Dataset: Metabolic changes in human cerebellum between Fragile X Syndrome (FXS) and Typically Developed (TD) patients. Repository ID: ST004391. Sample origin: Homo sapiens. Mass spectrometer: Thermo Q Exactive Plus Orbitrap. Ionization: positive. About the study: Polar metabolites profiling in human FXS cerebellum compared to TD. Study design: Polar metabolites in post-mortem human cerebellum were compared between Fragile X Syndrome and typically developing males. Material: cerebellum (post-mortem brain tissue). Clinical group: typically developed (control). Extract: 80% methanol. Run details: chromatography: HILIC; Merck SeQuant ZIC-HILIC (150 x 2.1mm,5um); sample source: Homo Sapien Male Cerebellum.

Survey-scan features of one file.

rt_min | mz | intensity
7.45 | 147.077 | 2.7e4
7.45 | 168.102 | 2.6e4
7.48 | 276.144 | 1.5e5
7.48 | 122.027 | 3.8e4
7.48 | 261.995 | 3.4e4
7.48 | 425.170 | 3.2e4
7.50 | 254.069 | 2.0e5
7.50 | 299.171 | 7.3e4
7.50 | 215.094 | 6.5e4
7.50 | 300.165 | 6.4e4
7.50 | 259.092 | 5.8e4
7.50 | 212.109 | 3.6e4
7.50 | 380.112 | 3.6e4
7.50 | 147.055 | 3.3e4
7.50 | 113.104 | 2.5e4
7.50 | 406.132 | 2.5e4
7.50 | 182.009 | 2.2e4
7.50 | 162.076 | 1.9e4
7.52 | 124.087 | 5.5e4
7.52 | 403.132 | 4.1e4
7.52 | 336.311 | 2.8e4
7.52 | 87.056 | 2.6e4
7.52 | 171.100 | 2.5e4
7.52 | 258.207 | 1.9e4
7.55 | 666.132 | 1.2e5
7.55 | 217.979 | 8.3e4
7.55 | 176.953 | 6.3e4
7.55 | 267.174 | 5.1e4
7.55 | 429.208 | 4.9e4
7.55 | 381.150 | 4.1e4
7.55 | 218.102 | 3.4e4
7.55 | 304.175 | 3.0e4
7.55 | 218.978 | 2.8e4
7.55 | 157.170 | 2.3e4
7.55 | 200.201 | 2.2e4
7.55 | 183.149 | 2.1e4
7.57 | 215.983 | 1.5e5
7.57 | 212.106 | 1.0e5
7.57 | 96.922 | 5.7e4
7.57 | 175.955 | 4.0e4
7.57 | 192.958 | 3.7e4
7.57 | 212.128 | 3.0e4
7.57 | 94.066 | 2.9e4
7.57 | 356.017 | 2.9e4
7.57 | 156.150 | 2.5e4
7.57 | 212.165 | 2.4e4
7.60 | 257.153 | 2.1e5
7.60 | 174.957 | 1.6e5
7.60 | 212.085 | 1.3e5
7.60 | 212.087 | 1.2e5
7.60 | 214.099 | 1.1e5
7.60 | 262.074 | 1.0e5
7.60 | 80.948 | 8.2e4
7.60 | 216.981 | 7.1e4
7.60 | 150.113 | 6.1e4
7.60 | 221.042 | 6.0e4
7.60 | 274.983 | 5.9e4
7.60 | 134.081 | 5.8e4
7.60 | 322.107 | 5.1e4
7.60 | 190.082 | 4.6e4
7.60 | 228.144 | 4.2e4
7.60 | 276.979 | 4.1e4
7.60 | 112.896 | 4.0e4
7.60 | 220.064 | 3.9e4
7.60 | 127.100 | 2.9e4
7.60 | 181.122 | 2.6e4
7.60 | 424.363 | 2.5e4
7.60 | 392.288 | 2.5e4
7.60 | 272.259 | 2.2e4
7.62 | 270.108 | 5.2e4
7.62 | 127.087 | 5.0e4
7.62 | 178.949 | 3.3e4
7.62 | 358.014 | 3.3e4
7.62 | 219.976 | 3.1e4
7.62 | 292.036 | 3.0e4
7.62 | 213.149 | 2.4e4
7.62 | 87.045 | 2.2e4
7.65 | 284.197 | 1.8e5
7.65 | 905.810 | 6.5e4
7.65 | 192.087 | 3.9e4
7.65 | 230.186 | 3.6e4
7.65 | 236.113 | 3.4e4
7.65 | 141.102 | 3.2e4
7.65 | 186.185 | 2.9e4
7.65 | 82.945 | 2.5e4
7.65 | 576.465 | 2.4e4
7.65 | 174.113 | 2.3e4
7.65 | 297.242 | 2.3e4
7.65 | 193.122 | 2.2e4
7.65 | 136.076 | 2.2e4
7.65 | 402.358 | 2.0e4
7.65 | 143.118 | 1.9e4
7.65 | 182.191 | 1.8e4
7.67 | 248.113 | 1.3e5
7.67 | 337.160 | 1.3e5
7.67 | 233.063 | 1.0e5
7.67 | 130.086 | 5.8e4
7.67 | 176.128 | 5.3e4
7.67 | 74.100 | 4.7e4
7.67 | 88.079 | 3.8e4
